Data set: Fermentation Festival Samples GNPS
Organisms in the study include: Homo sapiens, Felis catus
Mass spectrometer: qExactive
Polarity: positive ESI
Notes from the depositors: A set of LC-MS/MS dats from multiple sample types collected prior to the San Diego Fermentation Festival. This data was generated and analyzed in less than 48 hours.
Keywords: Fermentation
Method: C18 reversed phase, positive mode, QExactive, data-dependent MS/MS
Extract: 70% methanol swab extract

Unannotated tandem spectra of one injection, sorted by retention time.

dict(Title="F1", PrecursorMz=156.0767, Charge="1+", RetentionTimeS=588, data=[
    (110.0715, 100),
    (114.0667, 14),
    (139.0739, 12),
    (139.1223, 2),
    (156.0796, 10)
])

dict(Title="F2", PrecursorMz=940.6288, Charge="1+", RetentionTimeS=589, data=[
    (517.2595, 16),
    (533.2549, 7),
    (560.2407, 24),
    (561.2490, 88),
    (589.3022, 4),
    (602.3119, 19),
    (661.3249, 33),
    (662.3327, 100),
    (839.5468, 10),
    (940.6290, 16)
])

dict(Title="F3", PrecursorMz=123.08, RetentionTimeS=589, data=[
    (108.0690, 3),
    (123.0795, 100)
])

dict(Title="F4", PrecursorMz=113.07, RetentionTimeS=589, data=[
    (113.0600, 13),
    (113.0713, 67),
    (113.0836, 17),
    (113.0904, 100),
    (113.1074, 98)
])

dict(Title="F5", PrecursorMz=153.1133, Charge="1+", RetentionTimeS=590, data=[
    (109.0763, 3),
    (110.0714, 9),
    (111.0801, 5),
    (111.0919, 16),
    (112.0359, 3),
    (112.0872, 100),
    (117.9597, 2),
    (135.1167, 2),
    (136.0868, 26),
    (153.1134, 47)
])

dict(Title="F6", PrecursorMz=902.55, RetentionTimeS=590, data=[
    (491.2073, 3),
    (503.2436, 90),
    (519.2396, 6),
    (521.2546, 21),
    (536.2429, 11),
    (537.2493, 16),
    (538.2570, 7),
    (565.2437, 100),
    (607.2546, 3),
    (623.2525, 5)
])

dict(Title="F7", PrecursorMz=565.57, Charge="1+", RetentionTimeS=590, data=[
    (281.2950, 21),
    (282.2788, 97),
    (299.3051, 14),
    (309.3257, 20),
    (310.3099, 100),
    (327.3362, 12)
])

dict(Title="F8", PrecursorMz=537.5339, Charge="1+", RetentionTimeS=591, data=[
    (281.2945, 20),
    (282.2787, 100),
    (299.3053, 13)
])

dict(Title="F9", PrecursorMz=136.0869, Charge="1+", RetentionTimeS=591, data=[
    (107.0603, 1),
    (109.0111, 2),
    (109.0763, 26),
    (119.0606, 5),
    (121.0637, 1),
    (136.0868, 100)
])

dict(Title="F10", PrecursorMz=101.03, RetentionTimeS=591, data=[
    (101.0350, 60),
    (101.0714, 100),
    (101.0793, 17),
    (101.1077, 31)
])

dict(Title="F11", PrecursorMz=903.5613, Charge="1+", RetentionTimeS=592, data=[
    (503.2436, 48),
    (521.2540, 30),
    (537.2494, 67),
    (538.2569, 100),
    (547.2335, 22),
    (565.2437, 87),
    (581.2752, 24),
    (606.2467, 17),
    (607.2545, 38),
    (625.2645, 47)
])

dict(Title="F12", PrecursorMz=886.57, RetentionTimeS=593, data=[
    (503.2432, 25),
    (531.2401, 10),
    (547.2332, 53),
    (548.2646, 55),
    (549.2722, 100),
    (579.2595, 23),
    (607.2547, 76),
    (608.2858, 45),
    (827.5688, 43),
    (886.5817, 12)
])

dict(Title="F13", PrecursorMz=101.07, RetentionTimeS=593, data=[
    (101.0349, 60),
    (101.0713, 100),
    (101.0793, 19),
    (101.1076, 36)
])

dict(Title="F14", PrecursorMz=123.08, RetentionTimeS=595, data=[
    (123.0795, 100),
    (123.0918, 75),
    (123.1167, 11)
])

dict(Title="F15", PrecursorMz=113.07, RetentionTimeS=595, data=[
    (113.0599, 12),
    (113.0712, 72),
    (113.0838, 11),
    (113.0904, 86),
    (113.1075, 100)
])

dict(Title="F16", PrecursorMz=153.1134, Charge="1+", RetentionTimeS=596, data=[
    (107.0858, 3),
    (110.0716, 10),
    (111.0800, 6),
    (111.0919, 19),
    (112.0871, 100),
    (117.9597, 3),
    (126.1027, 3),
    (135.1168, 3),
    (136.0868, 27),
    (153.1133, 52)
])

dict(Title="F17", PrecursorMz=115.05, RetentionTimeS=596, data=[
    (115.0503, 58),
    (115.0757, 21),
    (115.0872, 22),
    (115.0949, 100),
    (115.1232, 25)
])

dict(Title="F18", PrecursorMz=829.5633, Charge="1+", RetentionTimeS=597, data=[
    (477.2260, 5),
    (533.2545, 21),
    (550.2563, 27),
    (551.2646, 100),
    (829.5603, 7)
])

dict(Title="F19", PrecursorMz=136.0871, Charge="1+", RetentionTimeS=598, data=[
    (107.0603, 1),
    (108.0432, 1),
    (108.0893, 2),
    (109.0112, 1),
    (109.0763, 28),
    (119.0606, 7),
    (121.0641, 1),
    (121.0896, 1),
    (136.0869, 100)
])

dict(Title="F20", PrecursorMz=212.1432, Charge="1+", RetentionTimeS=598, data=[
    (120.0810, 31),
    (170.1901, 5),
    (171.0991, 5),
    (181.1011, 21),
    (212.1431, 100)
])

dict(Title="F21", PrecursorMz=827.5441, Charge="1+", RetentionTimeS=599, data=[
    (461.1961, 2),
    (475.2120, 6),
    (476.2170, 6),
    (503.2463, 2),
    (521.2540, 21),
    (547.2349, 3),
    (548.2404, 35),
    (549.2487, 100),
    (799.5486, 5),
    (827.5455, 3)
])

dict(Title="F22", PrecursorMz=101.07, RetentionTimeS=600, data=[
    (101.0349, 57),
    (101.0713, 100),
    (101.0793, 19),
    (101.1077, 33)
])

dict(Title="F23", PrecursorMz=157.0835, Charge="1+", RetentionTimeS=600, data=[
    (110.0715, 4),
    (111.0746, 3),
    (114.9387, 2),
    (115.9643, 100),
    (133.9748, 23),
    (139.1114, 5),
    (146.9012, 2),
    (157.0837, 56)
])

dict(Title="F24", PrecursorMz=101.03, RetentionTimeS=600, data=[
    (101.0349, 55),
    (101.0713, 100),
    (101.0793, 15),
    (101.1077, 34)
])

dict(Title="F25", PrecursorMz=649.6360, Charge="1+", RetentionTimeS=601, data=[
    (281.2946, 28),
    (282.2785, 100),
    (299.3047, 31),
    (309.3260, 28),
    (310.3094, 73),
    (327.3349, 17),
    (511.2061, 4),
    (595.5240, 5)
])

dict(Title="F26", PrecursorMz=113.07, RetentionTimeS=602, data=[
    (113.0227, 2),
    (113.0600, 16),
    (113.0714, 58),
    (113.0838, 18),
    (113.0905, 87),
    (113.1075, 100)
])

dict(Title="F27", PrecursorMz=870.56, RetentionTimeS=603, data=[
    (459.2170, 33),
    (460.2245, 20),
    (492.2512, 19),
    (519.2380, 51),
    (520.2454, 17),
    (531.2382, 63),
    (533.2538, 52),
    (591.2593, 33),
    (592.2672, 100),
    (593.2748, 25)
])

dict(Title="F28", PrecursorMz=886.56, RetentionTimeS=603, data=[
    (501.2282, 11),
    (503.2492, 26),
    (535.2294, 18),
    (547.2332, 66),
    (548.2398, 18),
    (549.2485, 43),
    (575.2286, 13),
    (579.2611, 31),
    (607.2541, 100),
    (608.2614, 66)
])

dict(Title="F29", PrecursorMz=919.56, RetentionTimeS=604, data=[
    (535.2319, 28),
    (547.2374, 24),
    (549.2496, 29),
    (575.2298, 25),
    (581.2375, 17),
    (607.2537, 77),
    (608.2631, 100),
    (623.2495, 15),
    (641.2624, 15),
    (886.5586, 39)
])

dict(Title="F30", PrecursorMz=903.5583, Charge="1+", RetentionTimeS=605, data=[
    (519.2397, 75),
    (520.2450, 33),
    (531.2392, 76),
    (565.2429, 39),
    (591.2631, 43),
    (592.2696, 100),
    (593.2339, 37),
    (597.2689, 36),
    (625.2645, 74),
    (870.5652, 66)
])

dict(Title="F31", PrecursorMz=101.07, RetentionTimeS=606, data=[
    (101.0349, 63),
    (101.0713, 100),
    (101.0793, 19),
    (101.1076, 33)
])

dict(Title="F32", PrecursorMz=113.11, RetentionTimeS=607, data=[
    (113.0600, 17),
    (113.0713, 58),
    (113.0903, 76),
    (113.1075, 100)
])

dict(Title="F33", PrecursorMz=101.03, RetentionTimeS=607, data=[
    (101.0349, 59),
    (101.0713, 100),
    (101.0792, 19),
    (101.1077, 30)
])

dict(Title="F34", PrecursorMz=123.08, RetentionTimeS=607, data=[
    (123.0558, 4),
    (123.0665, 13),
    (123.0794, 100),
    (123.0917, 75),
    (123.1171, 10)
])

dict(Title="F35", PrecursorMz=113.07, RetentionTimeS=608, data=[
    (113.0598, 18),
    (113.0713, 58),
    (113.0838, 14),
    (113.0905, 89),
    (113.1074, 100)
])

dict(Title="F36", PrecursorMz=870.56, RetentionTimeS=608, data=[
    (459.2171, 33),
    (460.2251, 20),
    (492.2513, 19),
    (519.2381, 53),
    (520.2450, 18),
    (531.2383, 66),
    (533.2542, 60),
    (591.2592, 35),
    (592.2672, 100),
    (593.2746, 38)
])

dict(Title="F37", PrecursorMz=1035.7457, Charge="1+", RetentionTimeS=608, data=[
    (109.1012, 1),
    (309.2417, 2),
    (337.2732, 2),
    (447.2687, 1),
    (465.2809, 2),
    (505.3128, 4),
    (755.5056, 65),
    (757.3585, 1),
    (783.5367, 26),
    (1035.7454, 100)
])

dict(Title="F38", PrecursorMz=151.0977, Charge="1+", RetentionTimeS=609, data=[
    (107.0858, 11),
    (109.0649, 3),
    (109.0763, 8),
    (109.1015, 3),
    (110.0715, 50),
    (111.0794, 73),
    (124.0870, 13),
    (133.1012, 3),
    (134.0713, 12),
    (151.0977, 100)
])

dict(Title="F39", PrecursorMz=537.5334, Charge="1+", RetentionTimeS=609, data=[
    (281.2947, 21),
    (282.2788, 100),
    (299.3050, 13)
])

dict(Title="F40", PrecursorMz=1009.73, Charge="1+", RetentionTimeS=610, data=[
    (121.1014, 1),
    (135.1168, 1),
    (477.2818, 2),
    (479.2983, 3),
    (727.4748, 6),
    (729.4905, 40),
    (731.5073, 6),
    (755.5042, 23),
    (757.5206, 20),
    (1009.7302, 100)
])

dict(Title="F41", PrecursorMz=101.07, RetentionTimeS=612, data=[
    (101.0349, 66),
    (101.0713, 100),
    (101.0792, 19),
    (101.1078, 30)
])

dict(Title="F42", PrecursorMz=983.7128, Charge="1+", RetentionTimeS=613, data=[
    (140.8318, 1),
    (415.0190, 2),
    (432.1935, 2),
    (497.0721, 2),
    (721.6108, 1),
    (727.4768, 35),
    (731.5069, 56),
    (983.7151, 100)
])

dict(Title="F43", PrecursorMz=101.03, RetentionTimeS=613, data=[
    (101.0349, 61),
    (101.0714, 100),
    (101.0793, 17),
    (101.1078, 29)
])

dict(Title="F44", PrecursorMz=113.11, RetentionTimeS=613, data=[
    (103.9799, 3),
    (113.1075, 100)
])

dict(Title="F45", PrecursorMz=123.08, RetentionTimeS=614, data=[
    (117.8852, 4),
    (123.0796, 100)
])

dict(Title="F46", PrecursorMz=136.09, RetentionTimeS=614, data=[
    (107.0607, 2),
    (108.0560, 1),
    (109.0763, 28),
    (119.0606, 8),
    (136.0868, 100)
])

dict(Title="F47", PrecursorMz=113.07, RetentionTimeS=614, data=[
    (113.0598, 13),
    (113.0714, 51),
    (113.0837, 16),
    (113.0906, 87),
    (113.1075, 100)
])

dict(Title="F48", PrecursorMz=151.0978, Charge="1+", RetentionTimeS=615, data=[
    (107.0857, 10),
    (109.0647, 2),
    (109.0763, 7),
    (109.1011, 2),
    (110.0715, 47),
    (111.0793, 71),
    (124.0870, 13),
    (133.1012, 3),
    (134.0713, 10),
    (151.0977, 100)
])

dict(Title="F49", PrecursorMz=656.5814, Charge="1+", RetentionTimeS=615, data=[
    (109.1015, 19),
    (111.1171, 5),
    (123.1170, 11),
    (137.1322, 5),
    (211.2054, 6),
    (239.2367, 17),
    (355.2838, 15),
    (383.3151, 100),
    (411.3463, 8),
    (551.5033, 29)
])

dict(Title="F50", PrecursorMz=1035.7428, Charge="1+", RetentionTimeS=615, data=[
    (505.3122, 3),
    (533.2538, 6),
    (535.2692, 9),
    (755.5056, 34),
    (756.3506, 4),
    (757.3611, 9),
    (757.5233, 24),
    (781.5223, 12),
    (783.5371, 11),
    (1035.7452, 100)
])

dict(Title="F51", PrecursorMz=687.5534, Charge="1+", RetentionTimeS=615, data=[
    (109.1014, 23),
    (383.3156, 43),
    (405.2949, 29),
    (409.3288, 41),
    (431.3123, 13),
    (493.8755, 7),
    (572.5663, 7),
    (577.5176, 46),
    (599.5015, 23),
    (687.5505, 100)
])

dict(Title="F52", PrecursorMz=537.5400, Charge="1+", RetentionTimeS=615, data=[
    (281.2947, 25),
    (282.2787, 100),
    (299.3053, 14),
    (300.0618, 2)
])

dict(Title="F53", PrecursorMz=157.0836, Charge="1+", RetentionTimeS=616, data=[
    (111.0743, 3),
    (111.0814, 2),
    (115.9643, 100),
    (121.1007, 2),
    (133.9746, 16),
    (139.1115, 4),
    (145.0695, 2),
    (148.0133, 2),
    (157.0836, 73)
])

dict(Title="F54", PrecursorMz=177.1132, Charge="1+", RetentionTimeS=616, data=[
    (110.0716, 5),
    (111.0920, 3),
    (120.0556, 4),
    (121.0761, 3),
    (136.0868, 4),
    (137.0820, 100),
    (138.1025, 9),
    (155.9745, 4),
    (161.0819, 3),
    (162.1023, 6)
])

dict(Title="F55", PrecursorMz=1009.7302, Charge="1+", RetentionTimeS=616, data=[
    (506.5777, 1),
    (633.2187, 1),
    (727.4770, 6),
    (729.4895, 19),
    (731.5052, 31),
    (753.4912, 6),
    (755.5101, 8),
    (757.5261, 10),
    (759.5388, 6),
    (1009.7291, 100)
])

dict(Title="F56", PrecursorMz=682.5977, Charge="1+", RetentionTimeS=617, data=[
    (109.1014, 25),
    (121.1013, 10),
    (123.1167, 13),
    (135.1167, 15),
    (137.1322, 8),
    (239.2361, 23),
    (265.2530, 20),
    (383.3150, 100),
    (409.3305, 69),
    (577.5192, 35)
])

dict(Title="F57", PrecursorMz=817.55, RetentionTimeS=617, data=[
    (115.0755, 4),
    (117.0912, 8),
    (175.1328, 4),
    (465.2274, 3),
    (466.2344, 3),
    (538.2569, 46),
    (539.2646, 100),
    (817.5606, 19)
])

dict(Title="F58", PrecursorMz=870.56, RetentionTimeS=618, data=[
    (459.2170, 33),
    (460.2252, 19),
    (492.2513, 16),
    (519.2386, 50),
    (520.2454, 17),
    (531.2387, 65),
    (533.2542, 57),
    (591.2600, 36),
    (592.2674, 100),
    (593.2749, 27)
])

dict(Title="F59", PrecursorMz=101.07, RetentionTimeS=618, data=[
    (101.0349, 55),
    (101.0713, 100),
    (101.0793, 17),
    (101.1077, 30)
])

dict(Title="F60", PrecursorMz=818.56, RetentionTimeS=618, data=[
    (115.0757, 4),
    (117.0912, 7),
    (175.1332, 3),
    (465.2299, 2),
    (466.2326, 5),
    (467.2383, 2),
    (538.2567, 26),
    (539.2626, 99),
    (540.2678, 100),
    (818.5643, 30)
])

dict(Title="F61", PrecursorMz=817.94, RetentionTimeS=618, data=[
    (115.0755, 4),
    (117.0912, 8),
    (175.1328, 4),
    (451.2126, 2),
    (465.2285, 3),
    (466.2347, 2),
    (538.2568, 43),
    (539.2646, 100),
    (540.2669, 8)
])

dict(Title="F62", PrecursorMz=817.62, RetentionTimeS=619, data=[
    (115.0756, 5),
    (117.0912, 8),
    (175.1326, 4),
    (451.2114, 2),
    (465.2288, 3),
    (466.2342, 3),
    (538.2569, 45),
    (539.2647, 100)
])

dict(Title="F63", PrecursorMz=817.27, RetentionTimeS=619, data=[
    (115.0755, 5),
    (117.0912, 8),
    (175.1327, 4),
    (465.2281, 3),
    (466.2357, 2),
    (538.2569, 47),
    (539.2646, 100)
])

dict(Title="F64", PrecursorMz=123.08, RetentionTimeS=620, data=[
    (123.0567, 2),
    (123.0794, 100),
    (123.0917, 67),
    (123.1163, 12)
])

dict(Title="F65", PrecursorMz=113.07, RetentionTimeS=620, data=[
    (110.8648, 3),
    (113.0714, 100)
])

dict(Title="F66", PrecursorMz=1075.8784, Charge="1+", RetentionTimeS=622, data=[
    (171.0136, 25),
    (197.0113, 19),
    (213.0067, 23),
    (214.9852, 31),
    (229.0013, 100),
    (247.0124, 21),
    (267.0901, 16),
    (281.1056, 20),
    (601.4877, 50),
    (769.6624, 22)
])

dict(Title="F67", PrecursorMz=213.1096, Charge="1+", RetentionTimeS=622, data=[
    (121.1009, 7),
    (195.8746, 6),
    (213.1097, 100)
])

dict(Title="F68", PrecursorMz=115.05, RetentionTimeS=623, data=[
    (115.0504, 61),
    (115.0757, 21),
    (115.0871, 37),
    (115.0950, 100),
    (115.1232, 12)
])

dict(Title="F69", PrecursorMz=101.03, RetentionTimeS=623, data=[
    (101.0349, 63),
    (101.0713, 100),
    (101.0793, 22),
    (101.1077, 28)
])

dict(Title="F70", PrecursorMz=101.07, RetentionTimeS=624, data=[
    (101.0349, 61),
    (101.0713, 100),
    (101.0793, 19),
    (101.1078, 28)
])

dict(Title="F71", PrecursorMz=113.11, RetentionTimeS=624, data=[
    (101.9409, 2),
    (113.1075, 100)
])

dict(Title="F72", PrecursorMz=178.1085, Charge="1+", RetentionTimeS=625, data=[
    (110.0716, 44),
    (111.0795, 5),
    (112.0873, 6),
    (136.0869, 64),
    (137.0822, 82),
    (138.0905, 4),
    (151.0975, 6),
    (154.0976, 5),
    (161.0819, 18),
    (178.1083, 100)
])

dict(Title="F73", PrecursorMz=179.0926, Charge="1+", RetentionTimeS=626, data=[
    (110.0712, 3),
    (111.0919, 4),
    (120.0559, 3),
    (136.0869, 4),
    (137.0821, 100),
    (138.1028, 7),
    (155.9745, 3),
    (162.1026, 6),
    (179.0928, 19)
])

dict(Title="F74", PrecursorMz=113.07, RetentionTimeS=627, data=[
    (113.0598, 10),
    (113.0714, 61),
    (113.0837, 15),
    (113.0905, 86),
    (113.1075, 100)
])

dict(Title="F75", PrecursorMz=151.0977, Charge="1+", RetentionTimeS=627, data=[
    (105.0703, 3),
    (107.0858, 10),
    (109.0649, 3),
    (109.0763, 9),
    (110.0716, 51),
    (111.0794, 73),
    (124.0871, 14),
    (133.1011, 2),
    (134.0712, 11),
    (151.0977, 100)
])

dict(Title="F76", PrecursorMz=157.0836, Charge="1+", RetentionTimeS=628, data=[
    (110.0720, 3),
    (110.9589, 2),
    (111.0745, 4),
    (111.0812, 3),
    (111.0923, 3),
    (115.9643, 100),
    (133.9747, 18),
    (139.1121, 5),
    (144.1192, 3),
    (157.0840, 85)
])

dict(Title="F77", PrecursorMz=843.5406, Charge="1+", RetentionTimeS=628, data=[
    (477.2650, 3),
    (491.2055, 5),
    (492.2125, 3),
    (501.2282, 2),
    (502.2316, 4),
    (503.2436, 100),
    (521.2543, 25),
    (537.2479, 3),
    (564.2318, 3),
    (565.2441, 86)
])

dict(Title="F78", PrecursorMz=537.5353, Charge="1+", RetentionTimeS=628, data=[
    (281.2947, 21),
    (282.2788, 100),
    (299.0613, 2),
    (299.3054, 13)
])

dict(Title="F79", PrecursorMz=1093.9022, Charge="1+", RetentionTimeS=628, data=[
    (213.0063, 30),
    (214.9866, 44),
    (229.0013, 100),
    (230.0013, 31),
    (247.0120, 29),
    (254.9633, 22),
    (281.1053, 24),
    (601.4874, 47),
    (602.4901, 72),
    (770.6746, 34)
])

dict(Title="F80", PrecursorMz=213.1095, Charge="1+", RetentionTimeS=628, data=[
    (107.0855, 7),
    (115.9580, 6),
    (191.0123, 6),
    (213.1091, 100)
])

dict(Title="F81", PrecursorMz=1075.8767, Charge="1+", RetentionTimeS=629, data=[
    (171.0138, 30),
    (197.0113, 20),
    (213.0066, 35),
    (214.9849, 38),
    (229.0013, 100),
    (247.0122, 31),
    (267.0898, 21),
    (281.1054, 19),
    (601.4864, 61),
    (769.6726, 30)
])

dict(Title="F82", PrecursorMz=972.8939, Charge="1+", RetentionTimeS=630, data=[
    (197.0118, 13),
    (213.0059, 28),
    (214.9859, 28),
    (229.0011, 100),
    (230.9804, 4),
    (232.9955, 13),
    (247.0118, 21),
    (435.2766, 10),
    (449.2929, 5),
    (937.8630, 74)
])

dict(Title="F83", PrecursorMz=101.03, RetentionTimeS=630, data=[
    (101.0349, 56),
    (101.0713, 100),
    (101.0792, 18),
    (101.1076, 29)
])

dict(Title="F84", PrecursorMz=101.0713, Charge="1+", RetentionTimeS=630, data=[
    (101.0349, 53),
    (101.0713, 100),
    (101.0793, 22),
    (101.1077, 29)
])

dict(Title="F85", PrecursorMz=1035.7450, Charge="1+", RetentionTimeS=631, data=[
    (199.2107, 5),
    (269.9436, 5),
    (328.7326, 5),
    (464.2691, 5),
    (606.5969, 6),
    (757.3597, 6),
    (757.5190, 27),
    (758.5242, 100),
    (779.5035, 27),
    (780.5089, 39)
])

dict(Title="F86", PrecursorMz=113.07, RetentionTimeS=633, data=[
    (113.0596, 12),
    (113.0712, 55),
    (113.0836, 13),
    (113.0903, 73),
    (113.1075, 100)
])

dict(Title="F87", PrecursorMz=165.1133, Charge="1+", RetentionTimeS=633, data=[
    (107.0606, 11),
    (111.0918, 11),
    (122.0714, 19),
    (123.0668, 9),
    (123.0919, 12),
    (124.0870, 62),
    (125.0947, 12),
    (138.1027, 7),
    (148.0867, 35),
    (165.1136, 100)
])

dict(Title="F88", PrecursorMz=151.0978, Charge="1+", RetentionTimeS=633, data=[
    (105.0701, 2),
    (107.0858, 8),
    (109.0651, 4),
    (109.0762, 9),
    (109.1014, 3),
    (110.0716, 42),
    (111.0794, 69),
    (124.0871, 14),
    (134.0712, 9),
    (151.0977, 100)
])

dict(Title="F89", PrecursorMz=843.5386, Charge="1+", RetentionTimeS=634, data=[
    (477.2626, 3),
    (491.2050, 5),
    (492.2137, 3),
    (503.2430, 100),
    (521.2542, 28),
    (537.2487, 3),
    (564.2382, 3),
    (565.2434, 92)
])

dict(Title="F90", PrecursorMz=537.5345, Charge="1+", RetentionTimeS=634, data=[
    (281.2945, 24),
    (282.2787, 100),
    (299.3051, 12)
])

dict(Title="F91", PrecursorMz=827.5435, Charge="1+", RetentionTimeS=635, data=[
    (476.2191, 4),
    (477.2631, 3),
    (502.2313, 4),
    (503.2434, 100),
    (521.2542, 52),
    (549.2487, 50)
])

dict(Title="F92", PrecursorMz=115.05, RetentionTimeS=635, data=[
    (115.0504, 51),
    (115.0761, 17),
    (115.0870, 28),
    (115.0949, 100),
    (115.1234, 21)
])

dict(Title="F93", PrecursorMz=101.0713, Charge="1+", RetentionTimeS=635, data=[
    (101.0349, 55),
    (101.0713, 100),
    (101.0792, 15),
    (101.1077, 25)
])

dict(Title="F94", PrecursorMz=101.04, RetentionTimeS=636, data=[
    (101.0349, 62),
    (101.0713, 100),
    (101.0793, 23),
    (101.1077, 30)
])

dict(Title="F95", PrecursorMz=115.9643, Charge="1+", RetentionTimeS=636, data=[
    (115.9643, 8),
    (116.0706, 16),
    (116.1068, 40),
    (116.1436, 100)
])

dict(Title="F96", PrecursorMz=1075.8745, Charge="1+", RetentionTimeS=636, data=[
    (171.0137, 23),
    (197.0120, 19),
    (213.0061, 23),
    (214.9852, 36),
    (229.0011, 100),
    (247.0120, 25),
    (267.0887, 22),
    (281.1053, 27),
    (601.4852, 47),
    (769.6703, 27)
])

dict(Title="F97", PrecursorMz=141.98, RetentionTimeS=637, data=[
    (100.0509, 100),
    (100.0872, 14),
    (100.9572, 5),
    (101.0712, 5),
    (111.0921, 2),
    (112.0870, 2),
    (113.9637, 13),
    (118.9675, 62),
    (125.1072, 12)
])

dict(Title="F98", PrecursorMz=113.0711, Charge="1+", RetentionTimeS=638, data=[
    (113.0600, 14),
    (113.0713, 73),
    (113.0837, 16),
    (113.0904, 90),
    (113.1076, 100)
])

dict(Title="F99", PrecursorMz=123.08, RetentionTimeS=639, data=[
    (110.6616, 3),
    (112.5082, 4),
    (123.0796, 100)
])

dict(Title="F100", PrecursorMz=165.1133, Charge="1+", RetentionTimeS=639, data=[
    (107.0608, 11),
    (111.0920, 14),
    (122.0713, 17),
    (123.0666, 11),
    (123.0920, 12),
    (124.0870, 50),
    (125.0946, 11),
    (138.1025, 10),
    (148.0867, 34),
    (165.1136, 100)
])

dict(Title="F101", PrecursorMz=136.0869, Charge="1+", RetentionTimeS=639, data=[
    (107.0608, 1),
    (108.0892, 1),
    (109.0109, 2),
    (109.0763, 28),
    (109.9231, 1),
    (119.0606, 6),
    (121.0642, 1),
    (136.0868, 100)
])

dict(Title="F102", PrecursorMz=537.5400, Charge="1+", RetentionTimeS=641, data=[
    (281.2945, 23),
    (282.2787, 100),
    (299.0610, 4),
    (299.3053, 14)
])

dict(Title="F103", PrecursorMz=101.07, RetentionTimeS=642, data=[
    (101.0349, 59),
    (101.0713, 100),
    (101.0793, 19),
    (101.1076, 27)
])

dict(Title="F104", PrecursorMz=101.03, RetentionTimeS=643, data=[
    (101.0349, 63),
    (101.0713, 100),
    (101.0792, 22),
    (101.1077, 27)
])

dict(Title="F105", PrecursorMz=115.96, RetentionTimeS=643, data=[
    (115.9644, 17),
    (116.0709, 5),
    (116.1072, 38),
    (116.1435, 100)
])

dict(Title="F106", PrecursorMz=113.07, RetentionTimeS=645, data=[
    (113.0600, 14),
    (113.0714, 68),
    (113.0838, 15),
    (113.0904, 82),
    (113.1075, 100)
])

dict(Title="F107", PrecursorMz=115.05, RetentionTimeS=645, data=[
    (115.0503, 70),
    (115.0757, 20),
    (115.0869, 33),
    (115.0949, 100),
    (115.1232, 20)
])

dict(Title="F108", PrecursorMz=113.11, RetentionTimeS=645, data=[
    (113.0600, 14),
    (113.0713, 75),
    (113.0838, 17),
    (113.0905, 98),
    (113.1076, 100)
])

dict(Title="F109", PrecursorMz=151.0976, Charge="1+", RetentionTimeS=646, data=[
    (105.0702, 2),
    (107.0858, 10),
    (109.0765, 8),
    (109.1013, 3),
    (110.0715, 47),
    (111.0794, 73),
    (124.0870, 13),
    (133.1012, 3),
    (134.0714, 11),
    (151.0977, 100)
])

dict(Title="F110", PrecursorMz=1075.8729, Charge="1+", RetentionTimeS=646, data=[
    (171.0139, 23),
    (197.0118, 17),
    (213.0059, 30),
    (214.9851, 36),
    (229.0011, 100),
    (247.0106, 18),
    (254.9620, 19),
    (281.1057, 23),
    (601.4846, 53),
    (769.6711, 26)
])

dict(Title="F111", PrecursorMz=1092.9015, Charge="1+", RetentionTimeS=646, data=[
    (171.0138, 29),
    (197.0119, 21),
    (213.0069, 40),
    (214.9855, 38),
    (229.0011, 85),
    (247.0112, 28),
    (281.1045, 32),
    (283.0838, 21),
    (601.4855, 100),
    (769.6752, 57)
])

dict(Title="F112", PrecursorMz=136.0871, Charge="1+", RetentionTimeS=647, data=[
    (107.0607, 2),
    (109.0110, 1),
    (109.0763, 30),
    (119.0604, 7),
    (121.0635, 2),
    (131.8223, 1),
    (136.0868, 100)
])

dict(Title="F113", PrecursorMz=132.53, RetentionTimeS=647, data=[
    (100.0144, 3),
    (100.9572, 3),
    (105.0703, 7),
    (112.0359, 11),
    (113.9639, 17),
    (115.9644, 13),
    (116.9721, 9),
    (117.9597, 100),
    (118.9678, 22),
    (125.9721, 3)
])

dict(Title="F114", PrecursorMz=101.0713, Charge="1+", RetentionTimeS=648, data=[
    (101.0349, 60),
    (101.0713, 100),
    (101.0792, 20),
    (101.1077, 28)
])

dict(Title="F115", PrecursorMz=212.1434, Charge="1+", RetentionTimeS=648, data=[
    (120.0809, 24),
    (181.1006, 34),
    (197.1310, 6),
    (201.1833, 5),
    (212.1433, 100)
])

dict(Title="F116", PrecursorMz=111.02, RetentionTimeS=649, data=[
    (102.9565, 100)
])

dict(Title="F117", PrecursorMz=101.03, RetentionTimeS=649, data=[
    (101.0349, 60),
    (101.0713, 100),
    (101.0792, 23),
    (101.1076, 26)
])

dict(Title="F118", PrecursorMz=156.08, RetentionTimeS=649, data=[
    (110.0716, 100),
    (114.0666, 11),
    (139.0740, 14),
    (156.0796, 8)
])
